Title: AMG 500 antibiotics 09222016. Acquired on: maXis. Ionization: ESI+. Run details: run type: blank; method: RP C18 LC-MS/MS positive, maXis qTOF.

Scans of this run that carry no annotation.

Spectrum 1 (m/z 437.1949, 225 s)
84.0512 66
96.0941 75
101.0588 63
116.9715 65
120.9920 68
177.0836 73
190.8688 65
209.0141 84
221.1448 85
227.1285 73
227.1901 80
234.1086 70
258.1838 68
266.0544 70
283.6903 109
286.9128 63
342.8121 66
413.2185 84
418.3580 65
433.0726 66
435.2609 128
437.1949 999

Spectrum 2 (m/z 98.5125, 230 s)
87.0042 700
90.9486 40
95.0116 72
96.0097 999
97.0096 64

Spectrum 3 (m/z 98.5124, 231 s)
86.0064 68
87.0042 910
95.0107 77
96.0096 999
97.0081 46

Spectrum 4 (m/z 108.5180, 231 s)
86.0052 575
87.0044 999
95.0140 192
96.0109 260
99.9473 55
105.0178 251

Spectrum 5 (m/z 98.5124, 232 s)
86.0080 58
87.0046 409
88.0053 33
90.9474 42
95.0126 61
96.0101 999

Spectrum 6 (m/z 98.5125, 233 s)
86.0071 38
87.0045 541
90.9470 41
95.0126 62
96.0094 999
97.0094 31

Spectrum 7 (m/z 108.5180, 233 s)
86.0050 203
87.0023 823
88.9534 160
90.8987 182
90.9460 59
95.0150 999
96.0090 395
97.0082 160
97.9527 59
98.9414 166
99.9457 331
105.0162 150

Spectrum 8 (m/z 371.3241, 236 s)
83.0472 49
95.0888 63
101.0578 146
109.1013 33
129.0517 44
131.9770 37
133.0858 35
133.9711 32
147.0652 89
184.9314 41
188.0115 32
268.2648 999
268.3297 33
269.2691 127
287.9670 35
307.8770 43
309.2832 35
325.1939 37
330.8738 34
338.2075 36
351.1643 43
369.2310 34

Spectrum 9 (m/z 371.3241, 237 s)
91.0540 32
101.0612 66
111.0457 31
129.0535 71
147.0679 120
231.0202 33
268.2637 999
269.2673 220
371.3243 59

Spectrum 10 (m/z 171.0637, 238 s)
109.9579 51
112.0765 88
113.9633 67
118.9434 115
120.9627 103
126.9708 121
131.9289 121
131.9710 97
135.0803 106
148.0208 121
149.9271 76
154.9629 100
157.9683 45
162.0656 54
171.0632 999

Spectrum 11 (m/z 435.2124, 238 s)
81.0681 36
83.0872 37
91.0530 62
115.0758 145
116.9882 41
134.0732 39
146.9880 72
157.9754 43
169.1314 38
198.9844 45
205.0123 43
221.0614 53
226.0726 37
263.0582 40
315.3835 56
320.9136 40
321.1446 999
322.1443 55
329.1251 43
346.1566 36
367.2126 44
435.2111 328

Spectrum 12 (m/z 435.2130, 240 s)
93.0703 168
107.0668 47
115.0754 182
134.0952 43
155.1028 41
177.1659 47
194.0796 46
216.1850 46
221.0551 89
264.0638 41
298.0913 51
303.1057 41
321.1440 999
322.1531 70
324.8294 47
332.3300 48
339.7311 55
353.1176 45
390.9033 56
432.2708 67
432.7733 73
435.2147 536

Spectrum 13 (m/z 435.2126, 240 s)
93.0676 132
115.0746 197
128.0623 62
131.0720 78
143.0872 71
146.0961 72
146.9848 71
149.1305 143
170.1295 62
205.0160 81
221.0522 100
233.0449 78
266.9111 68
319.2452 69
321.1466 999
322.1533 160
330.1756 82
370.2071 94
377.2272 75
401.1920 62
432.6986 74
435.2135 241

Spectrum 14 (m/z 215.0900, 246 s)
75.0268 53
97.0625 40
98.0681 43
109.1060 122
110.9103 40
113.0231 44
116.9649 54
126.9083 41
131.9286 100
133.9319 55
149.9404 141
150.9384 46
167.9525 201
168.9517 50
169.9457 46
171.0366 50
174.9996 54
180.0029 40
190.9673 80
193.0899 73
200.9483 46
215.0904 999

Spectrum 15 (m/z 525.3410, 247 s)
94.0723 34
107.0870 18
149.1335 17
161.1305 19
207.0457 19
239.1426 13
254.1413 13
300.0686 13
315.3777 12
378.0103 15
403.1318 15
449.1776 12
463.2966 11
467.7796 12
476.8221 12
481.2672 15
501.1206 19
511.3826 16
523.2860 171
523.3591 17
523.8231 19
525.3415 999

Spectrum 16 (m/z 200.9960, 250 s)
88.0738 163
114.9544 241
116.9723 325
133.9899 196
134.9839 219
147.0522 269
147.9587 174
149.9862 219
150.9819 337
155.9751 999
156.9806 252
158.9685 342
159.9708 472
166.9840 241
176.9749 685
177.9553 679
177.9819 449
178.9713 399
179.9798 241
189.0944 208
193.0048 247
196.9848 180

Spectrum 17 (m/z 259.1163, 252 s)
97.9677 57
113.9644 60
121.9700 82
129.9965 79
133.1003 77
133.9874 97
138.9621 60
149.9693 79
164.9749 133
175.9776 114
218.9791 122
225.0336 57
230.9811 82
232.9621 79
232.9947 105
235.9938 68
253.0212 60
259.1136 999

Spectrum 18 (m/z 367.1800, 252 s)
79.0523 89
151.1111 113
198.9893 119
200.9711 141
214.9871 999
215.9837 119
216.9571 131
218.9814 342
230.9873 147
232.9975 985
234.0020 79
248.9907 373
249.9883 103
273.1029 103
283.0861 236
299.0763 155
301.0956 147
303.0770 177
317.0901 107
319.1227 129
325.1457 131
367.1808 147

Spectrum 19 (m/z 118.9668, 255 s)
76.9316 493
78.9327 559
94.9429 959
95.9401 386
104.9395 346
115.9619 533
118.9662 999

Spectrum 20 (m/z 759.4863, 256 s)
84.9596 13
93.0702 21
129.0707 19
133.1061 14
145.1020 12
148.0353 12
149.1326 20
175.0759 11
177.1090 15
205.0134 11
289.0120 12
313.2365 11
358.2770 16
396.3017 12
397.7923 12
421.2327 18
453.7093 12
678.5826 16
755.5228 19
756.4036 15
757.4527 25
759.4851 999

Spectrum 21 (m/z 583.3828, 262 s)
93.0679 31
129.0719 24
133.0839 28
149.1254 25
150.1365 24
178.9812 28
207.0180 22
213.0580 29
251.1060 32
284.7148 23
310.1857 22
338.2281 29
382.3901 23
415.7485 24
491.7029 24
494.3599 22
569.2887 29
581.2765 23
581.3234 45
581.3608 44
581.4017 30
583.3793 999

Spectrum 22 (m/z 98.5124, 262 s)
86.0066 71
87.0047 710
95.0125 96
96.0094 999
97.0100 73

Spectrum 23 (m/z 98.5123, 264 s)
87.0043 429
95.0120 38
96.0096 999
97.0106 61

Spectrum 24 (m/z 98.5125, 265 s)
86.0077 37
87.0042 479
90.9488 35
95.0114 92
96.0096 999
97.0097 45

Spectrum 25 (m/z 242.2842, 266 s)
85.1014 69
123.1160 71
129.9969 91
133.0679 66
148.9774 138
164.9027 86
171.0792 106
177.9838 69
179.0837 89
180.0009 76
188.9824 74
190.0018 89
194.9591 89
197.0452 81
200.8686 108
205.9898 79
209.1228 91
215.8763 76
216.0263 84
218.9479 96
231.0785 79
242.2870 999

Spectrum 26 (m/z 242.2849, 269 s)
74.9323 21
90.9490 59
113.0638 59
121.1017 54
131.9756 64
133.9898 108
139.0947 43
148.9673 45
150.9782 49
152.9715 55
154.1681 52
171.0116 50
178.9595 42
191.0257 38
199.9622 90
206.1065 90
220.8745 43
221.8963 76
223.2196 90
230.1215 57
239.9343 43
242.2865 999

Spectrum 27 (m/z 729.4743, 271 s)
88.0457 32
89.0608 62
200.1011 30
641.3473 40
726.5217 34
727.4560 999
729.4764 947

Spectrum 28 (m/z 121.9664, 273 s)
106.9655 27
110.0154 53
113.9649 55
114.9719 26
116.0690 53
121.9654 999

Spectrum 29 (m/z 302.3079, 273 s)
86.1033 39
88.0745 38
118.9840 38
131.9726 39
135.9265 43
141.1243 43
144.9919 44
156.9798 38
196.9079 46
199.1723 39
202.1018 39
219.2141 40
221.8724 40
235.9852 38
237.8825 39
251.1989 40
256.8892 40
272.8674 38
272.9291 38
284.2178 41
284.2974 67
302.3055 999

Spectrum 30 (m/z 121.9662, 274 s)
88.9542 39
90.9437 73
98.9476 50
99.9447 47
106.9640 152
107.9486 34
110.9157 40
114.9548 50
115.9645 99
117.9582 82
118.0339 57
120.0155 81
121.9656 999
